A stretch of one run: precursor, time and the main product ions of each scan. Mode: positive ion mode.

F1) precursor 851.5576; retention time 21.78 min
146.982 / 3, 227.201 / 2, 578.523 / 3
724.496 / 8, 783.570 / 100, 784.573 / 28
785.576 / 8, 851.557 / 23

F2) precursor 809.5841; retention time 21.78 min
60.080 / 3, 139.035 / 3, 184.073 / 85
185.075 / 12, 187.224 / 3, 433.127 / 3
615.401 / 3, 682.466 / 3, 742.569 / 7
809.582 / 100

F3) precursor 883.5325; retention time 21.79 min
456.260 / 3, 489.281 / 3, 660.802 / 3
681.031 / 2, 701.532 / 2, 816.586 / 7
817.590 / 3, 824.518 / 4, 854.966 / 3
883.530 / 100

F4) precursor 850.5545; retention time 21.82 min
86.097 / 3, 146.982 / 4, 599.499 / 3
723.494 / 5, 782.566 / 100, 783.570 / 49
784.573 / 12, 785.581 / 2, 850.554 / 28

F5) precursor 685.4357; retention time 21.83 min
79.056 / 4, 133.086 / 4, 147.116 / 5
255.230 / 4, 265.138 / 6, 265.157 / 6
376.318 / 3, 385.300 / 3, 409.333 / 3
685.436 / 100

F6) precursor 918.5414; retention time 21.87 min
647.421 / 11, 724.494 / 7, 780.558 / 5
781.551 / 4, 782.566 / 100, 783.573 / 36
784.572 / 8, 850.558 / 10, 852.564 / 6
853.561 / 8

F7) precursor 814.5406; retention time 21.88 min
87.045 / 4, 124.049 / 5, 184.074 / 6
673.515 / 16, 692.519 / 4, 757.509 / 8
771.492 / 11, 772.499 / 5, 773.493 / 4
814.536 / 100

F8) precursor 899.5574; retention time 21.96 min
226.951 / 5, 771.486 / 4, 772.494 / 7
815.793 / 6, 830.568 / 7, 831.570 / 100
832.575 / 37, 833.576 / 11, 834.597 / 15
899.556 / 21

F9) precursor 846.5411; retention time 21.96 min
86.096 / 6, 632.492 / 2, 721.477 / 5
780.551 / 100, 780.712 / 3, 781.551 / 37
782.564 / 10, 787.465 / 8, 788.476 / 3
846.541 / 30

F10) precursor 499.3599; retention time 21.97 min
67.015 / 6, 67.053 / 11, 73.064 / 19
158.962 / 6, 196.110 / 5, 226.950 / 12
311.298 / 5, 423.285 / 6, 479.327 / 8
499.360 / 100

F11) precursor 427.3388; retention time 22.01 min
85.100 / 6, 90.977 / 14, 158.959 / 8
185.116 / 5, 224.930 / 2, 226.949 / 5
315.258 / 3, 351.247 / 3, 389.925 / 2
427.338 / 100

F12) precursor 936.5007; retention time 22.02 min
86.096 / 12, 699.437 / 8, 723.489 / 14
782.566 / 100, 783.570 / 28, 784.577 / 12
830.569 / 15, 831.566 / 24, 848.404 / 9
936.497 / 100

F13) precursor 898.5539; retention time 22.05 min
152.079 / 5, 647.495 / 6, 771.489 / 15
772.494 / 11, 783.565 / 4, 830.566 / 100
831.569 / 71, 832.579 / 22, 833.580 / 7
898.553 / 35

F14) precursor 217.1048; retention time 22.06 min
68.983 / 71, 82.945 / 100, 90.975 / 74
133.844 / 28, 134.932 / 34, 139.917 / 26
142.067 / 83, 144.056 / 33, 200.201 / 53
217.105 / 94

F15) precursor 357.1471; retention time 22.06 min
72.041 / 22, 90.974 / 75, 156.147 / 13
168.799 / 4, 211.963 / 53, 220.934 / 44
226.901 / 6, 313.194 / 40, 323.274 / 23
357.147 / 100

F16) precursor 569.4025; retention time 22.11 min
67.053 / 1, 81.033 / 1, 84.967 / 1
102.066 / 1, 177.110 / 1, 218.917 / 1
242.205 / 1, 361.868 / 1, 371.225 / 1
569.402 / 100

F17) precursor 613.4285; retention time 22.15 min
89.060 / 8, 143.033 / 6, 143.066 / 4
155.088 / 4, 415.256 / 6, 459.322 / 3
583.392 / 6, 592.707 / 4, 599.141 / 5
613.429 / 100

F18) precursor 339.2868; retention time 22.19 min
67.054 / 75, 80.946 / 78, 83.086 / 100
185.007 / 14, 206.055 / 7, 253.141 / 16
273.087 / 26, 275.154 / 15, 307.193 / 14
328.680 / 13

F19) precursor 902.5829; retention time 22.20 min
90.976 / 12, 700.885 / 8, 744.627 / 12
782.561 / 10, 783.569 / 18, 834.597 / 100
835.600 / 55, 836.515 / 10, 836.593 / 22
902.577 / 62

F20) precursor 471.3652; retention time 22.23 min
89.061 / 5, 146.908 / 4, 207.100 / 5
220.933 / 4, 278.938 / 7, 317.106 / 4
351.113 / 3, 419.651 / 3, 441.805 / 3
471.365 / 100

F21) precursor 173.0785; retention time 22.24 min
62.928 / 28, 92.902 / 96, 146.082 / 100
146.120 / 3

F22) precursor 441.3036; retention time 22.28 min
67.014 / 59, 89.059 / 100, 90.976 / 71
98.978 / 48, 119.085 / 54, 144.079 / 92
224.199 / 48, 323.221 / 43, 373.159 / 48
437.241 / 54

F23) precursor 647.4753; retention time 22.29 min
146.130 / 3, 188.100 / 3, 247.129 / 2
288.918 / 2, 349.237 / 2, 381.374 / 2
449.304 / 2, 465.541 / 4, 604.481 / 3
647.472 / 100

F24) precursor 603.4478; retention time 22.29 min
60.080 / 4, 71.085 / 4, 75.101 / 5
89.060 / 3, 253.139 / 3, 321.240 / 3
377.247 / 3, 572.395 / 3, 573.339 / 3
603.444 / 100

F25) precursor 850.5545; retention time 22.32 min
599.499 / 4, 723.493 / 6, 724.496 / 4
782.565 / 100, 783.569 / 51, 784.569 / 9
785.579 / 2, 850.554 / 30

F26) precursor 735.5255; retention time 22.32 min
74.060 / 5, 184.072 / 6, 213.245 / 5
263.158 / 6, 393.975 / 4, 399.174 / 4
498.317 / 4, 564.408 / 5, 591.438 / 6
735.526 / 100

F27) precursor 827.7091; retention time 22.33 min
184.070 / 10, 475.300 / 6, 495.245 / 5
550.329 / 6, 571.457 / 6, 577.368 / 6
709.337 / 6, 771.492 / 25, 813.725 / 11
827.706 / 100

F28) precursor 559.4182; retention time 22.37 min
115.074 / 2, 220.935 / 3, 255.118 / 2
288.922 / 12, 410.925 / 2, 514.167 / 2
516.339 / 2, 524.641 / 2, 548.527 / 3
559.418 / 100

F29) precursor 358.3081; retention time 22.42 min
80.949 / 54, 85.100 / 33, 90.976 / 100
109.067 / 61, 115.053 / 22, 116.053 / 97
146.909 / 30, 206.125 / 81, 223.964 / 95
343.153 / 13

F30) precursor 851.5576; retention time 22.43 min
146.980 / 5, 305.245 / 6, 669.485 / 6
724.493 / 14, 782.572 / 7, 783.567 / 100
784.573 / 37, 785.578 / 11, 822.517 / 4
851.560 / 33

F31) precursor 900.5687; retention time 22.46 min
561.875 / 3, 649.518 / 7, 773.504 / 4
774.508 / 3, 832.581 / 100, 833.586 / 64
834.502 / 3, 834.595 / 37, 835.599 / 9
900.570 / 40

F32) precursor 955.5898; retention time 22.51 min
86.094 / 9, 514.861 / 3, 684.698 / 3
705.033 / 4, 713.565 / 3, 754.760 / 3
801.826 / 3, 818.584 / 3, 832.583 / 5
955.587 / 100

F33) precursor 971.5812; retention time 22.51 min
476.904 / 4, 778.057 / 4, 804.006 / 4
806.550 / 3, 813.463 / 3, 835.598 / 7
917.433 / 4, 940.563 / 4, 969.317 / 3
971.579 / 100

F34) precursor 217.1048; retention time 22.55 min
88.075 / 42, 88.103 / 3, 172.114 / 44
217.108 / 100

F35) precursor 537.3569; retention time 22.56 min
97.101 / 55, 108.089 / 100, 153.053 / 84
235.161 / 91, 269.097 / 71, 283.042 / 44
297.219 / 63, 417.043 / 53, 461.394 / 81
520.371 / 67

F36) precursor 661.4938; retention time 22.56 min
71.087 / 18, 104.106 / 19, 226.949 / 7
269.247 / 7, 288.920 / 7, 490.418 / 5
607.380 / 6, 630.447 / 7, 640.024 / 13
661.490 / 100

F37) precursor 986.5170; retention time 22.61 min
85.102 / 10, 86.095 / 9, 649.509 / 8
773.503 / 10, 782.567 / 8, 832.582 / 64
833.588 / 25, 834.589 / 15, 850.548 / 14
986.513 / 100

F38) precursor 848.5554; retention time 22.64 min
162.956 / 6, 319.097 / 2, 723.490 / 4
780.542 / 4, 782.565 / 42, 783.573 / 16
789.484 / 16, 790.486 / 7, 791.486 / 5
848.555 / 100

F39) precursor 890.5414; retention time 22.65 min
121.098 / 8, 299.199 / 8, 565.786 / 11
649.523 / 11, 756.789 / 7, 795.104 / 9
832.579 / 66, 833.579 / 42, 834.579 / 11
890.542 / 100

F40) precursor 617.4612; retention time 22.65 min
109.099 / 9, 156.035 / 7, 237.145 / 11
463.067 / 7, 465.034 / 18, 515.240 / 7
548.674 / 6, 586.811 / 9, 587.857 / 7
617.456 / 100

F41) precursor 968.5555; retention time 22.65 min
90.975 / 6, 568.804 / 6, 640.795 / 11
832.583 / 100, 833.585 / 54, 834.582 / 34
835.593 / 13, 835.632 / 8, 882.662 / 6
900.571 / 8

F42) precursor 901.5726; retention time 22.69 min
650.518 / 2, 774.512 / 7, 832.579 / 4
833.584 / 100, 833.730 / 2, 834.589 / 27
835.584 / 7, 836.599 / 2, 901.570 / 26

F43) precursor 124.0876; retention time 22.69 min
74.937 / 9, 77.039 / 12, 83.062 / 17
83.936 / 5, 84.960 / 100, 85.933 / 6
94.064 / 7, 98.960 / 10, 100.957 / 11

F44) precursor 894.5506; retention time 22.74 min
245.167 / 11, 268.026 / 6, 399.173 / 5
500.939 / 6, 506.357 / 9, 610.282 / 6
692.680 / 5, 773.501 / 6, 832.574 / 8
894.553 / 100

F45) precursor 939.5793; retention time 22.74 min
153.021 / 25, 276.129 / 22, 505.180 / 17
555.268 / 12, 649.510 / 25, 811.574 / 13
832.583 / 100, 833.583 / 51, 833.891 / 12
939.580 / 49

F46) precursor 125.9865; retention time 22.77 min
84.959 / 100, 98.960 / 14

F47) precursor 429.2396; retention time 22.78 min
87.093 / 100, 116.070 / 35, 133.085 / 69
158.963 / 37, 309.277 / 26, 347.188 / 31
349.171 / 91, 358.161 / 42, 359.307 / 34
429.243 / 66

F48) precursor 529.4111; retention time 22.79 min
80.944 / 8, 123.041 / 26, 214.929 / 16
233.957 / 7, 260.247 / 7, 325.916 / 12
401.298 / 9, 485.950 / 6, 495.225 / 11
529.408 / 100

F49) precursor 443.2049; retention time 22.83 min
142.937 / 14, 146.910 / 6, 179.975 / 8
276.892 / 7, 289.098 / 6, 308.205 / 7
345.864 / 7, 363.244 / 14, 365.138 / 6
443.205 / 100

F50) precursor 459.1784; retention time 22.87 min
80.945 / 10, 95.085 / 8, 111.042 / 24
135.002 / 20, 158.918 / 5, 310.281 / 7
348.187 / 10, 377.147 / 11, 409.794 / 14
459.177 / 100

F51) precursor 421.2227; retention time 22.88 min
86.097 / 37, 89.058 / 15, 124.996 / 14
140.989 / 19, 147.046 / 18, 163.016 / 16
341.268 / 42, 342.267 / 37, 343.195 / 100
381.198 / 17

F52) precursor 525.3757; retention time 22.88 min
102.090 / 42, 111.113 / 34, 265.146 / 66
284.181 / 38, 297.165 / 26, 309.198 / 29
324.223 / 42, 459.194 / 37, 504.690 / 26
525.375 / 100

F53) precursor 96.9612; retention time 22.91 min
60.767 / 5, 62.697 / 46, 72.971 / 71
82.051 / 100, 82.096 / 5, 93.304 / 15

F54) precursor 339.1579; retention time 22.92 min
80.945 / 100, 135.997 / 20, 139.011 / 64
168.990 / 35, 183.030 / 32, 183.076 / 3
191.916 / 36, 221.143 / 10, 295.181 / 9
339.160 / 11

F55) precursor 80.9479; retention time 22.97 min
67.055 / 94, 74.489 / 100, 74.530 / 5

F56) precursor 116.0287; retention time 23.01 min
60.987 / 12, 62.927 / 11, 74.930 / 25
75.002 / 100, 75.039 / 5, 75.051 / 4
81.000 / 15, 88.014 / 28, 104.007 / 16

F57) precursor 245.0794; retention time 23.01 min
80.946 / 22, 84.958 / 81, 113.868 / 26
118.011 / 24, 128.940 / 60, 155.902 / 41
158.054 / 30, 206.951 / 100, 206.988 / 11
229.092 / 6

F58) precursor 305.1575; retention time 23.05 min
157.894 / 7, 191.873 / 23, 199.005 / 23
204.863 / 13, 207.098 / 10, 233.014 / 10
240.842 / 7, 248.879 / 7, 251.826 / 10
305.155 / 100

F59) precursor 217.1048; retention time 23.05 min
72.937 / 69, 72.963 / 6, 80.946 / 16
96.960 / 24, 111.091 / 6, 113.906 / 31
136.929 / 23, 147.104 / 35, 148.905 / 8
217.103 / 100

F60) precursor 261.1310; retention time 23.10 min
68.942 / 8, 84.957 / 20, 94.963 / 27
128.868 / 10, 136.059 / 13, 157.875 / 19
159.882 / 21, 202.123 / 7, 232.029 / 7
261.130 / 100

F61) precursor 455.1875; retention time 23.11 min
83.050 / 30, 123.051 / 14, 143.029 / 5
249.313 / 4, 293.778 / 19, 312.845 / 6
336.973 / 22, 337.026 / 2, 394.972 / 3
455.189 / 100

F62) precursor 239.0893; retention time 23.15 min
68.982 / 100, 92.047 / 53, 93.975 / 42
105.034 / 71, 113.906 / 26, 133.922 / 66
189.908 / 23, 191.937 / 68, 196.861 / 91
201.101 / 82

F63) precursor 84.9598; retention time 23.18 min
67.054 / 18, 77.802 / 15, 77.947 / 100

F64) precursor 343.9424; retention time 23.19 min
89.061 / 29, 136.062 / 100, 148.060 / 19
177.065 / 22, 195.959 / 13, 214.904 / 36
220.084 / 27, 225.794 / 33, 242.797 / 36
300.927 / 9

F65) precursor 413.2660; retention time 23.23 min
120.091 / 40, 290.750 / 35, 324.821 / 50
362.750 / 58, 368.849 / 23, 371.768 / 21
372.765 / 100, 405.490 / 24, 408.711 / 17
413.261 / 32

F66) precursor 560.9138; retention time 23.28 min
164.055 / 66, 323.884 / 92, 377.771 / 40
420.125 / 50, 425.858 / 100, 477.816 / 62
516.172 / 43, 525.161 / 43, 555.383 / 43
556.007 / 53

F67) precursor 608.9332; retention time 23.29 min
70.030 / 69, 97.027 / 40, 136.060 / 26
152.055 / 28, 153.060 / 38, 426.771 / 28
480.404 / 58, 499.357 / 25, 520.742 / 100
525.675 / 43

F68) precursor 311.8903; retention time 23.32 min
84.938 / 8, 84.959 / 100, 84.997 / 3
191.878 / 3, 193.052 / 5, 234.855 / 18
241.214 / 18, 277.820 / 11, 279.305 / 41
306.359 / 8

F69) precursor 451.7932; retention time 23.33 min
90.976 / 76, 136.063 / 26, 248.080 / 66
294.361 / 44, 340.913 / 96, 365.769 / 100
366.759 / 47, 380.264 / 35, 407.802 / 23
414.373 / 31

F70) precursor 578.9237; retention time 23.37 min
136.062 / 100, 152.006 / 18, 366.906 / 24
407.847 / 18, 465.019 / 76, 496.526 / 19
520.657 / 34, 535.768 / 23, 541.712 / 33
549.335 / 24

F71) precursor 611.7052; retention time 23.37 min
136.060 / 40, 320.736 / 41, 435.700 / 19
468.247 / 28, 482.877 / 100, 492.169 / 60
496.167 / 55, 510.113 / 100, 556.991 / 23
584.229 / 17

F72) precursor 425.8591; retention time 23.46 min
84.958 / 46, 97.028 / 100, 113.022 / 33
256.805 / 66, 313.357 / 59, 335.830 / 61
352.747 / 56, 386.780 / 66, 386.906 / 68
408.151 / 33

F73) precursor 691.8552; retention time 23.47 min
73.025 / 77, 501.803 / 26, 556.494 / 45
583.806 / 100, 593.228 / 22, 611.803 / 29
638.567 / 37, 661.846 / 21, 662.209 / 88
662.254 / 23

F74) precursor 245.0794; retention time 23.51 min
111.890 / 100, 111.907 / 14, 155.859 / 32
157.856 / 40, 177.062 / 75, 180.865 / 92
186.134 / 20, 209.872 / 60, 218.823 / 60
227.099 / 13

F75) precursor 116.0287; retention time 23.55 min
62.981 / 31, 69.933 / 17, 71.929 / 39
72.937 / 100, 72.971 / 6, 75.002 / 39
75.900 / 5, 89.938 / 5, 90.900 / 4
102.923 / 20

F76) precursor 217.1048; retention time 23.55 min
84.957 / 30, 93.973 / 29, 113.962 / 36
118.921 / 23, 128.873 / 53, 136.058 / 40
136.931 / 100, 158.887 / 76, 161.074 / 27
201.981 / 34

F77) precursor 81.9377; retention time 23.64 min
61.398 / 22, 81.937 / 100

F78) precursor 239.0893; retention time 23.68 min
93.057 / 75, 115.963 / 41, 133.911 / 38
140.958 / 47, 162.918 / 43, 171.926 / 41
188.937 / 44, 190.932 / 38, 198.906 / 100
213.886 / 79

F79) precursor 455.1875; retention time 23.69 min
120.037 / 37, 148.061 / 27, 201.883 / 35
211.903 / 22, 293.827 / 10, 373.777 / 15
397.230 / 24, 398.232 / 10, 405.211 / 42
455.186 / 100

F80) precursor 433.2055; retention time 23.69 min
155.067 / 54, 212.785 / 41, 237.983 / 30
247.095 / 100, 248.932 / 54, 249.825 / 47
387.777 / 40, 388.856 / 30, 389.179 / 23
393.736 / 24

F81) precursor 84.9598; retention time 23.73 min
68.630 / 12, 75.392 / 11, 77.943 / 100
77.968 / 7

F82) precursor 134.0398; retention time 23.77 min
60.986 / 100, 62.982 / 20, 65.037 / 31
67.935 / 33, 75.003 / 58, 84.957 / 17
94.067 / 43, 102.924 / 41, 108.043 / 21
119.032 / 22

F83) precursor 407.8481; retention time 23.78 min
63.058 / 11, 97.028 / 100, 154.054 / 48
228.229 / 89, 262.852 / 26, 304.745 / 78
312.830 / 81, 346.227 / 26

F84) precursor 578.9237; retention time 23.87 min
136.061 / 100, 164.055 / 33, 248.075 / 24
409.077 / 13, 447.889 / 15, 485.269 / 8
528.105 / 28, 551.602 / 25, 560.901 / 48
561.360 / 8

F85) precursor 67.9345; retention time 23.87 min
67.934 / 100

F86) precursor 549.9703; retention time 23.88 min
136.061 / 100, 274.928 / 40, 322.896 / 38
342.968 / 44, 444.286 / 58, 454.257 / 56
465.296 / 99, 493.187 / 56, 510.797 / 90
531.963 / 85

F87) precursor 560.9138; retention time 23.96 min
97.029 / 100, 97.058 / 12, 136.060 / 64
248.078 / 36, 248.102 / 13, 369.785 / 7
374.078 / 7, 440.112 / 12, 448.979 / 8
515.700 / 38

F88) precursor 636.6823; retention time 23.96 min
69.035 / 42, 132.928 / 43, 192.054 / 99
198.966 / 37, 299.036 / 19, 313.052 / 100
481.174 / 23, 532.682 / 77, 537.119 / 47
559.649 / 79

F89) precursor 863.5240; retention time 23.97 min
741.511 / 25, 797.546 / 56, 803.494 / 38
813.530 / 64, 819.526 / 26, 823.000 / 72
823.155 / 31, 827.683 / 39, 847.595 / 100
847.732 / 60

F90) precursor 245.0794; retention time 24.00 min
72.935 / 59, 129.900 / 98, 155.859 / 42
156.941 / 100, 159.897 / 68, 172.860 / 61
187.905 / 52, 194.865 / 79, 212.867 / 51
235.820 / 41

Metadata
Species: Homo sapiens
Mass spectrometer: 6540 Q-TOF LC/MS
Study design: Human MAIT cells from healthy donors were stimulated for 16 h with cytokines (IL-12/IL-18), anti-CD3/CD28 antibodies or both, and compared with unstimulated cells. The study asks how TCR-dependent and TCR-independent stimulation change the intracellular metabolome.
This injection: treatment: IL-12/IL-18 plus anti-CD3/CD28; material: MAIT cells (CD161+ TCR Va7.2+), intracellular extract; time: 16 h
Title: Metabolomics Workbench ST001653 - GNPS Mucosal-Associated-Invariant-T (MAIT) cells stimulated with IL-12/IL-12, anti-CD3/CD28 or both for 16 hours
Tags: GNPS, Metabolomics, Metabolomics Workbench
